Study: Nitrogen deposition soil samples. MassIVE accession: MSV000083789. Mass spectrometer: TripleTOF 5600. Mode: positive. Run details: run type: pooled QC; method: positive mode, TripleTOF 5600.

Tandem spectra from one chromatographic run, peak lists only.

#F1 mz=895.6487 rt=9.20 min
strong (>30%): 195.036 665.598 701.619 895.650
medium (5-30%): 116.968 384.327 401.354 683.611
weak (<5%): 483.372 859.681 877.591

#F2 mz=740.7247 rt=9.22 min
strong (>30%): 381.383 645.628 663.636 681.647
medium (5-30%): 364.358
weak (<5%): 100.113

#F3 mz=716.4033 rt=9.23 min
strong (>30%): 119.085 563.286 565.296 699.367 699.405 699.594 705.622
medium (5-30%): 133.065 285.170 399.314 431.221 663.591 680.615 681.571 681.594 698.483 705.677 716.394

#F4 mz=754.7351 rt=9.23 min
strong (>30%): 645.626 663.644 681.644
medium (5-30%): 74.100 381.386 682.653 736.517 737.583 754.737
weak (<5%): 364.359 381.368 441.390 663.604 701.549 719.481 719.574

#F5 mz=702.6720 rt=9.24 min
strong (>30%): 385.326 402.353 666.593
medium (5-30%): 105.070 131.085 355.297 356.301 384.323 401.350 684.603
weak (<5%): 117.070 368.303 667.604

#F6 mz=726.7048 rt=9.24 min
strong (>30%): 645.625 681.640
medium (5-30%): 364.355 381.385 384.322 385.329 663.629 666.593
weak (<5%): 100.113 355.300 356.302 646.638 703.637

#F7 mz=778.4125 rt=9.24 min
strong (>30%): 381.389 699.365 726.619
medium (5-30%): 80.051 119.085 285.166 431.223 539.284 563.282 645.611 645.630 645.651 665.599 681.634 699.385 743.524 761.581 778.412

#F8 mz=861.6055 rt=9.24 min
strong (>30%): 598.433 679.513 715.541
medium (5-30%): 118.121 153.126 171.139 212.165 240.154 321.256 673.454 679.479 680.500 697.498 697.543 715.576 861.594
weak (<5%): 509.398 843.569

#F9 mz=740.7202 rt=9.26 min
strong (>30%): 645.626 681.646
medium (5-30%): 364.356 381.383 663.637

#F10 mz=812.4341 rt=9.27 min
strong (>30%): 549.259 745.375 763.386 812.443
medium (5-30%): 381.382 405.146 437.173 527.331 645.626 681.654 713.334 726.604 726.634 759.596 763.449 764.410 777.502 777.550

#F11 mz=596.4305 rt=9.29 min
strong (>30%): 284.295
medium (5-30%): 285.300 286.302 287.304 310.311 311.315 312.314
weak (<5%): 275.271 313.320

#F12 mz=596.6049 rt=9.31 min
strong (>30%): 284.294 285.299 286.301 287.302 311.315 312.315
medium (5-30%): 276.277 294.289 295.291 310.308 313.321
weak (<5%): 149.022 277.279 278.282

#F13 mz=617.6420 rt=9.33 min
strong (>30%): 332.293 333.299 334.301
medium (5-30%): 97.103 306.269 306.292 308.288 599.511
weak (<5%): 307.278

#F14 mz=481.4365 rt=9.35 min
strong (>30%): 109.101 155.105 172.132
medium (5-30%): 95.089 147.114 310.317 463.430
weak (<5%): 67.055 69.072

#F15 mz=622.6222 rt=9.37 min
strong (>30%): 311.313 312.317 313.321
medium (5-30%): 97.102 275.269 276.277 277.280 293.284 294.288 295.291 310.313
weak (<5%): 69.072 83.088 111.078 111.119 114.091 121.100 149.133

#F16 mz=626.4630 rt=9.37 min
strong (>30%): 310.308 316.312 316.323 325.312 393.347 411.355 429.389 437.338 608.531 626.458
medium (5-30%): 220.133 281.228 309.300 411.379 423.368 591.465 608.434 608.556

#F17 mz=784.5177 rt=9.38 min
strong (>30%): 310.310 784.509
medium (5-30%): 163.074 293.284 295.124 351.169 394.290 456.413 457.203 475.334 475.379 475.396 483.346 722.517 731.506 731.570 749.505 749.550

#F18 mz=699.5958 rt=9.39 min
strong (>30%): 382.311 391.288 663.581 681.592 699.586
medium (5-30%): 149.023 167.033 279.165 384.314 384.324 389.360 390.381 532.415 645.549 663.634 664.451 681.575 681.635

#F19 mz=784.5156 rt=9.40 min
strong (>30%): 310.311 475.362 784.510
medium (5-30%): 107.050 128.106 189.086 226.216 254.247 275.277 293.276 325.140 456.409 457.198 475.253 475.324 731.483 749.517 767.539

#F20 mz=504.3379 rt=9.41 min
strong (>30%): 195.035
medium (5-30%): 77.042 109.100 116.968 504.336
weak (<5%): 86.062

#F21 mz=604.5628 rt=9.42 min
strong (>30%): 310.310
medium (5-30%): 97.102 177.125 207.099 263.163 275.269 293.280
weak (<5%): 83.087 87.044 95.085 149.130

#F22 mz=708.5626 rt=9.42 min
strong (>30%): 382.385 646.620 691.530
medium (5-30%): 86.098 245.182 310.316 364.361 365.354 381.376 381.392 399.323 419.369 447.355 465.367 578.461 646.651 673.512 708.568

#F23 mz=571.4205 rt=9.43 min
strong (>30%): 80.054 81.072 89.060 479.376 553.377
medium (5-30%): 57.077 117.089 133.088 536.406

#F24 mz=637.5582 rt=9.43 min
strong (>30%): 324.287 327.077 381.385 524.410 619.498 619.554 619.614
medium (5-30%): 69.074 185.122 195.132 203.135 310.303 327.088 328.076 355.368 385.267 619.447 619.579

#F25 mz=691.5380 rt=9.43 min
strong (>30%): 86.097 245.185 333.296 381.300 382.299 447.351 673.488 687.504 691.538
medium (5-30%): 199.182 332.301 381.283 382.358 419.355 447.375 544.400 574.429 663.530

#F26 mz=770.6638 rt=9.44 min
strong (>30%): 310.314 443.349 461.367 735.581
medium (5-30%): 81.071 245.191 341.313 384.301 384.328 393.343 401.344 425.371 461.289 461.351 578.463 691.528 691.548 752.582

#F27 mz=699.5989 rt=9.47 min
strong (>30%): 384.329 401.358 663.583 681.584 699.604
medium (5-30%): 95.084 105.070 117.069 131.085 197.142 355.296 382.321 386.331 399.345 400.318 437.332 681.518 681.609

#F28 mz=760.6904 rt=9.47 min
strong (>30%): 665.600 701.614 751.627
medium (5-30%): 384.329 401.350 683.614 760.693
weak (<5%): 401.372 415.370 679.626 683.572 693.621 701.659

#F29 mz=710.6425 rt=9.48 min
strong (>30%): 401.344 674.656
medium (5-30%): 381.381 382.387 409.413 410.425 637.519 692.670 693.532
weak (<5%): 100.115 246.186 364.361 383.331 657.518 665.542 692.539 692.608 693.494

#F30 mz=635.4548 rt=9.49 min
strong (>30%): 177.056 617.431
medium (5-30%): 145.031 174.984 195.071 294.302 310.315 311.322 423.369 617.468 617.535 635.456
weak (<5%): 123.114 137.136 141.090 195.034

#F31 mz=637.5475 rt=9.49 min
strong (>30%): 178.059 327.071 355.371 619.478 619.592 619.620 619.643 637.554
medium (5-30%): 67.057 95.086 107.084 169.128 183.146 245.234 601.482 602.428 602.447 619.451

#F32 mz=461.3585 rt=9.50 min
strong (>30%): 69.069 83.088 97.099 111.112 149.060 161.129 183.067 335.161 365.311
medium (5-30%): 81.069 95.084 105.072 123.116 177.054 339.248

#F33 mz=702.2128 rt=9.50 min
strong (>30%): 385.329 666.598
medium (5-30%): 355.070 371.101 384.326 401.351 402.357 665.592 667.620 684.611
weak (<5%): 266.998 341.019 355.298 356.302 429.086 445.122

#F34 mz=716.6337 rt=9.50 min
strong (>30%): 332.294 355.288 356.311 384.330 385.334 401.353 402.347 407.350 662.615 663.580 666.592 680.635 681.562 681.602 699.600
medium (5-30%): 385.321 698.585 716.637

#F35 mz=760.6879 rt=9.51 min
strong (>30%): 384.323 665.596 701.628
medium (5-30%): 401.355 683.605 701.595 760.697
weak (<5%): 355.298 702.620 725.444 725.570

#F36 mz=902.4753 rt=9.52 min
strong (>30%): 460.329 540.253 870.446 902.480
medium (5-30%): 157.079 189.105 364.355 523.258 572.297 607.412 673.649 687.322 870.492
weak (<5%): 409.416 489.280 540.220 687.291 885.606

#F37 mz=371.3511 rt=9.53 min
strong (>30%): 73.048 83.088 250.964 265.023 266.992
medium (5-30%): 71.084 81.069 95.083 97.099 111.042 121.102 129.052 135.117 139.106 147.075 149.129
weak (<5%): 67.056 69.071

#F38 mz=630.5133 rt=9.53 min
strong (>30%): 407.367 577.452 594.546 595.456 612.495
medium (5-30%): 81.071 95.084 121.103 133.085 149.130 159.119 177.129 203.180 217.188 219.137 229.190 325.301 595.433

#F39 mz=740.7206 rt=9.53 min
strong (>30%): 384.327 645.622 665.596 681.657
medium (5-30%): 117.070 159.120 355.291 364.368 367.305 381.385 384.297 401.358 431.165 431.184 645.645 663.645 723.608
weak (<5%): 681.613

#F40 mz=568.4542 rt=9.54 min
strong (>30%): 107.048 269.176 339.296 533.403 533.431 550.404
medium (5-30%): 60.086 80.048 93.064 97.103 109.103 133.066 141.095 147.115 283.270 284.291 419.380

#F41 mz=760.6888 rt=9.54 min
strong (>30%): 384.328 665.597 701.617 723.595
medium (5-30%): 401.349 666.597 683.582 683.615 760.691
weak (<5%): 702.646

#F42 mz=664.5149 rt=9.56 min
strong (>30%): 293.208 337.269 629.473
medium (5-30%): 83.089 171.099 177.053 275.202 367.254 382.389 629.419 629.502 646.439
weak (<5%): 95.087 255.204 310.313 547.393 646.626 664.515

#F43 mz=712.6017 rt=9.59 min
strong (>30%): 415.351 431.176 658.577 676.576 676.614 694.582 694.610 695.587 712.599
medium (5-30%): 95.087 282.287 381.379 440.341 545.459 676.545 676.562 677.555 694.542

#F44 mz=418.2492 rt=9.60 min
strong (>30%): 111.044 129.055 183.100 201.112 401.212
medium (5-30%): 46.070 83.089 101.058 121.060 191.104 329.160 383.322 400.300 400.360
weak (<5%): 83.050

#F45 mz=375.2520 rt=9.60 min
strong (>30%): 81.072 123.118 151.112 375.251
medium (5-30%): 69.074 73.048 95.052 95.088 109.068 109.100 249.166
weak (<5%): 91.053

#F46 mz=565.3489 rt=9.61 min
strong (>30%): 375.251 565.344
medium (5-30%): 123.118 151.110
weak (<5%): 81.069 95.048 109.064 109.100 123.078 195.037 284.295 291.203 309.170

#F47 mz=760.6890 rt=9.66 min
strong (>30%): 384.321 401.352 665.596 701.618
medium (5-30%): 355.303 367.301 683.589 683.618 701.566

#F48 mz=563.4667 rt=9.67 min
strong (>30%): 545.452 546.258
medium (5-30%): 155.070 173.082 191.183 276.230 282.278 471.423 489.415 545.486 546.400 546.461 546.485
weak (<5%): 123.121 159.116 545.427

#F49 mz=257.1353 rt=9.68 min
strong (>30%): 257.136 257.269
medium (5-30%): 257.254
weak (<5%): 256.257

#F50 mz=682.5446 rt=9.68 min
strong (>30%): 646.629
medium (5-30%): 364.356 365.357 381.382 382.388 449.370 664.638 665.512
weak (<5%): 100.113 217.155

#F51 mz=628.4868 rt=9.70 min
strong (>30%): 169.126 307.227 311.256 407.360 423.359 593.458 593.507 610.548 611.478
medium (5-30%): 147.120 189.165 195.042 203.177 575.465 579.497 593.482 596.408 628.483

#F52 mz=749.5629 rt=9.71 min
strong (>30%): 423.350 569.494 667.586 668.592 704.611 731.500 732.527
medium (5-30%): 80.053 109.100 195.032 385.324 386.352 667.573 668.625 696.577 713.506 731.461 732.487

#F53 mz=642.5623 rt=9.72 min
strong (>30%): 105.070 625.404
medium (5-30%): 385.294 505.346 519.332 579.497 589.466 607.422 625.362 626.408
weak (<5%): 129.054 239.230 325.231 505.372 607.482 607.509 642.563

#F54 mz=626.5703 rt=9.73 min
strong (>30%): 105.071 591.450
medium (5-30%): 81.071 137.137 289.260 296.331 423.371 608.533
weak (<5%): 365.079

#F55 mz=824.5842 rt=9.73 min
strong (>30%): 771.574 789.515 789.551
medium (5-30%): 149.098 411.288 529.393 739.589 789.613 806.657 807.539 807.618
weak (<5%): 379.202 491.334

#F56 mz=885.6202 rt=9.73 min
strong (>30%): 885.620
medium (5-30%): 832.586 850.576 867.620 867.645
weak (<5%): 195.037 441.290

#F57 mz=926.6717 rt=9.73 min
strong (>30%): 855.557 855.634 891.658 908.694 926.678
medium (5-30%): 225.148 353.123 841.589 873.629

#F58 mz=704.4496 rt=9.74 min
strong (>30%): 80.051 386.335 387.340 625.400 668.609 669.627 686.614 687.630
medium (5-30%): 105.070 384.326 385.321 402.353 403.359 404.354 666.602 668.560 669.588 704.443

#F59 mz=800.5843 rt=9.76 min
strong (>30%): 384.326 461.324 665.592 800.591
medium (5-30%): 338.349 355.304 401.345 401.364 427.355 443.318 445.369 463.372 701.518 701.634 715.521 733.537 765.577 783.619

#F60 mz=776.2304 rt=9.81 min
strong (>30%): 281.053 338.340 341.019 355.070 371.101 429.086 445.122
medium (5-30%): 223.065 267.003 297.083 303.304 321.317 415.033 503.098 503.121 519.140 741.191 776.226
